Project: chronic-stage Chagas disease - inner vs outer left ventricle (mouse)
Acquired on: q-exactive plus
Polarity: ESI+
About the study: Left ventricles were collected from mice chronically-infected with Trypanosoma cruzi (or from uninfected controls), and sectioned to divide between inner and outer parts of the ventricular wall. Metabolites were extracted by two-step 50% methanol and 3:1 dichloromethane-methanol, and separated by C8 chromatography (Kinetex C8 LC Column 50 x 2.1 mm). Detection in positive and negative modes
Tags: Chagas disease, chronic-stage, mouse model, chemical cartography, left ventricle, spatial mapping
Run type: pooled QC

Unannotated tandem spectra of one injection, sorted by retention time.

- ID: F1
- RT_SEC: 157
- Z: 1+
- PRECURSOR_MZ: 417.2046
(77.009, 71) / (91.055, 98) / (105.070, 41) / (117.070, 32) / (131.086, 34) / (165.039, 60) / (180.026, 26) / (183.050, 33) / (211.999, 40) / (248.019, 26)
(261.027, 30) / (289.058, 29) / (303.074, 35) / (335.148, 26) / (369.157, 51) / (371.172, 125) / (376.176, 32) / (387.168, 66) / (389.183, 1000) / (394.189, 247)
(412.199, 807) / (417.204, 58)

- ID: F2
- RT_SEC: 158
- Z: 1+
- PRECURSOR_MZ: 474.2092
(258.994, 196) / (260.002, 65) / (277.004, 254) / (278.012, 82) / (351.127, 109) / (369.139, 157) / (387.150, 878) / (392.154, 47) / (405.160, 1000) / (410.166, 183)
(423.171, 82) / (428.175, 220) / (433.181, 26) / (451.190, 21)

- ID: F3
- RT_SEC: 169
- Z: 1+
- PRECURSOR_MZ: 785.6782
(57.070, 23) / (58.066, 361) / (62.061, 44) / (212.237, 32) / (230.247, 1000) / (459.487, 102)

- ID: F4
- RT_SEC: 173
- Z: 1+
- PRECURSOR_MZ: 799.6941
(58.066, 355) / (62.061, 44) / (212.237, 29) / (230.247, 1000) / (231.250, 31) / (459.487, 103)

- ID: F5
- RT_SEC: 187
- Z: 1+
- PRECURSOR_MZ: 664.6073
(57.071, 30) / (58.066, 391) / (62.061, 46) / (184.073, 43) / (200.237, 140) / (212.237, 27) / (230.247, 1000)

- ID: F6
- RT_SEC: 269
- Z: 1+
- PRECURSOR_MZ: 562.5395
(57.071, 41) / (71.086, 24) / (89.060, 637) / (107.070, 40) / (133.086, 254) / (151.096, 60) / (177.112, 53) / (195.122, 1000) / (363.310, 21)

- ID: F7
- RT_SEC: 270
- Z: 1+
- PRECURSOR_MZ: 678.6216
(57.071, 48) / (71.086, 35) / (87.044, 24) / (89.060, 1000) / (130.086, 37) / (133.086, 498) / (177.112, 172) / (195.122, 39) / (239.148, 37) / (283.174, 905)
(678.622, 80)

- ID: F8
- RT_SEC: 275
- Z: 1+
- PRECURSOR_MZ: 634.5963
(57.071, 40) / (71.086, 30) / (89.060, 798) / (130.086, 24) / (133.086, 428) / (151.096, 42) / (177.112, 77) / (195.123, 43) / (239.148, 1000) / (421.351, 23)
(634.596, 55)

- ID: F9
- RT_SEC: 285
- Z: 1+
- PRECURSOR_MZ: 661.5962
(57.070, 26) / (58.066, 37) / (71.086, 27) / (87.044, 29) / (89.060, 1000) / (130.086, 35) / (133.086, 534) / (177.112, 165) / (184.073, 25) / (195.122, 36)
(239.148, 85) / (283.174, 478)

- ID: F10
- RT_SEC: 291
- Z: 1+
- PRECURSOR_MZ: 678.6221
(57.071, 41) / (71.086, 29) / (87.044, 29) / (89.060, 1000) / (130.086, 22) / (133.086, 477) / (177.112, 171) / (195.122, 42) / (239.148, 41) / (283.174, 953)
(678.622, 70)

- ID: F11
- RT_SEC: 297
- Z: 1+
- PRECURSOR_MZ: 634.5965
(57.071, 31) / (89.060, 775) / (133.086, 420) / (151.096, 40) / (177.112, 75) / (195.122, 37) / (239.148, 1000) / (634.596, 42)

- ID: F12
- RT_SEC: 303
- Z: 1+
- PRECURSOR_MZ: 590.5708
(57.071, 31) / (89.060, 639) / (107.070, 39) / (133.086, 233) / (151.096, 46) / (177.112, 53) / (195.122, 1000)

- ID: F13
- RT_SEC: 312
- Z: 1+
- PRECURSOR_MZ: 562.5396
(57.071, 37) / (71.086, 26) / (89.060, 647) / (107.070, 44) / (117.091, 21) / (133.086, 247) / (151.096, 38) / (177.112, 50) / (195.122, 1000) / (250.253, 20)
(264.268, 23)

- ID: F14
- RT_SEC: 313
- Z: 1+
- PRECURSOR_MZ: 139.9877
(57.045, 28) / (57.935, 383) / (58.029, 42) / (98.072, 228) / (98.962, 146) / (99.056, 45) / (116.972, 1000) / (122.071, 94) / (126.967, 21) / (139.988, 274)

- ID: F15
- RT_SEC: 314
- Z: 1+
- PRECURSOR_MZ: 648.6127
(57.071, 48) / (71.086, 42) / (89.060, 781) / (130.086, 29) / (133.086, 403) / (151.096, 43) / (177.112, 76) / (195.122, 47) / (239.148, 1000) / (264.268, 25)
(648.612, 62)

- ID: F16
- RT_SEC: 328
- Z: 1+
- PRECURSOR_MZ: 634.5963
(57.071, 41) / (71.086, 35) / (85.102, 20) / (89.060, 772) / (130.086, 27) / (133.086, 426) / (151.096, 47) / (177.112, 75) / (184.073, 28) / (195.122, 38)
(239.148, 1000) / (262.252, 67) / (634.596, 36)

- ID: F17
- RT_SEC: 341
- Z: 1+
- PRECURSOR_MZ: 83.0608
(55.055, 234) / (56.050, 154) / (79.037, 28) / (83.061, 1000)

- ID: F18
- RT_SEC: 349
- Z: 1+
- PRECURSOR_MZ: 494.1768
(118.967, 304) / (118.980, 145) / (132.996, 171) / (182.003, 87) / (183.011, 103) / (193.032, 95) / (195.011, 110) / (196.019, 136) / (206.041, 87) / (207.047, 156)
(219.048, 87) / (220.055, 159) / (234.070, 135) / (248.086, 114) / (262.102, 93) / (299.004, 84) / (407.120, 84) / (412.123, 207) / (425.129, 174) / (430.135, 1000)
(448.146, 601) / (453.151, 562)

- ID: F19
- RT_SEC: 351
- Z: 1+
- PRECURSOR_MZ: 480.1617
(89.060, 143) / (116.972, 80) / (118.967, 275) / (118.980, 107) / (132.995, 122) / (133.086, 78) / (182.004, 74) / (183.011, 107) / (193.032, 85) / (195.011, 121)
(196.019, 106) / (207.047, 165) / (219.047, 84) / (220.055, 139) / (221.063, 104) / (234.070, 153) / (248.086, 108) / (398.107, 120) / (411.113, 85) / (416.119, 1000)
(434.129, 665) / (439.135, 516)

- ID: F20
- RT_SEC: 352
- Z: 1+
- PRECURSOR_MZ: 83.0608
(55.055, 196) / (56.050, 43) / (69.967, 95) / (83.061, 1000)

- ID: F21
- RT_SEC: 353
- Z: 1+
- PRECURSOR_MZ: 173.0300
(78.997, 24) / (80.993, 36) / (90.904, 230) / (97.008, 33) / (99.004, 317) / (104.009, 70) / (122.019, 1000) / (131.930, 160) / (132.003, 412) / (145.035, 145)
(149.940, 218) / (150.014, 854) / (173.029, 180)

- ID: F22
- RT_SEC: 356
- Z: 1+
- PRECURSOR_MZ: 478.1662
(86.095, 223) / (91.053, 93) / (116.970, 240) / (116.983, 97) / (130.998, 101) / (163.015, 75) / (181.015, 115) / (193.015, 112) / (194.023, 116) / (205.052, 147)
(218.059, 111) / (219.067, 82) / (232.075, 127) / (246.091, 86) / (391.151, 79) / (396.110, 154) / (409.107, 79) / (409.154, 74) / (414.122, 1000) / (432.132, 559)
(437.138, 453) / (455.180, 84)

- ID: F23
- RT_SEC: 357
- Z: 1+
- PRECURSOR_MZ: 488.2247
(91.055, 32) / (258.994, 208) / (260.002, 59) / (263.997, 25) / (277.005, 313) / (278.012, 75) / (282.010, 23) / (291.021, 33) / (365.142, 144) / (383.155, 199)
(401.166, 1000) / (406.172, 72) / (419.177, 966) / (424.136, 27) / (424.184, 233) / (437.187, 97) / (442.193, 251) / (447.206, 32) / (465.209, 30)

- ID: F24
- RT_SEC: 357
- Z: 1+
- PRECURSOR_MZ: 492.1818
(116.972, 233) / (116.984, 129) / (131.000, 158) / (180.008, 84) / (181.015, 107) / (193.016, 98) / (194.024, 124) / (204.045, 81) / (205.052, 142) / (217.053, 67)
(218.060, 159) / (232.075, 120) / (246.091, 111) / (260.106, 75) / (297.008, 69) / (405.114, 96) / (405.161, 76) / (410.125, 193) / (423.127, 169) / (428.138, 1000)
(446.149, 505) / (451.155, 468)

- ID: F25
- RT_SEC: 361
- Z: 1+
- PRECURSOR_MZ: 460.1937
(84.081, 23) / (91.055, 80) / (105.070, 28) / (258.994, 132) / (260.002, 32) / (277.005, 195) / (278.012, 51) / (291.020, 20) / (337.111, 73) / (339.165, 25)
(355.124, 57) / (373.135, 399) / (378.138, 26) / (391.145, 1000) / (396.150, 152) / (409.156, 117) / (414.162, 311) / (419.169, 29) / (437.122, 42) / (437.177, 34)

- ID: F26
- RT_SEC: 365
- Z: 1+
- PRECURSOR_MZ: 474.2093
(70.066, 22) / (84.081, 32) / (91.055, 68) / (105.070, 27) / (258.994, 162) / (260.002, 45) / (263.996, 25) / (277.005, 207) / (278.012, 76) / (291.021, 23)
(351.127, 96) / (369.139, 108) / (387.151, 667) / (392.156, 40) / (405.161, 1000) / (410.121, 27) / (410.168, 172) / (423.171, 117) / (428.178, 251) / (433.133, 22)
(433.188, 24) / (451.139, 60)

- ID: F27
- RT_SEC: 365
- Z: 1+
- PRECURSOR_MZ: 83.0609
(53.039, 11) / (55.055, 198) / (56.050, 18) / (70.024, 102) / (83.061, 1000)

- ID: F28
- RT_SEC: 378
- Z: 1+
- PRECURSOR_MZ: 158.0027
(60.987, 27) / (78.998, 327) / (97.008, 661) / (106.992, 744) / (111.968, 21) / (112.076, 21) / (120.024, 39) / (125.003, 1000) / (130.008, 75) / (148.018, 61)
(158.003, 32)

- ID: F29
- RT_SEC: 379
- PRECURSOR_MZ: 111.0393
(78.999, 38) / (87.004, 98) / (88.005, 1000) / (97.010, 542) / (98.962, 21) / (106.015, 39)

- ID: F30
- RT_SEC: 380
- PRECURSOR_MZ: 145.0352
(62.930, 415) / (78.998, 24) / (97.008, 34) / (103.956, 159) / (121.966, 1000) / (122.019, 340) / (140.030, 21)
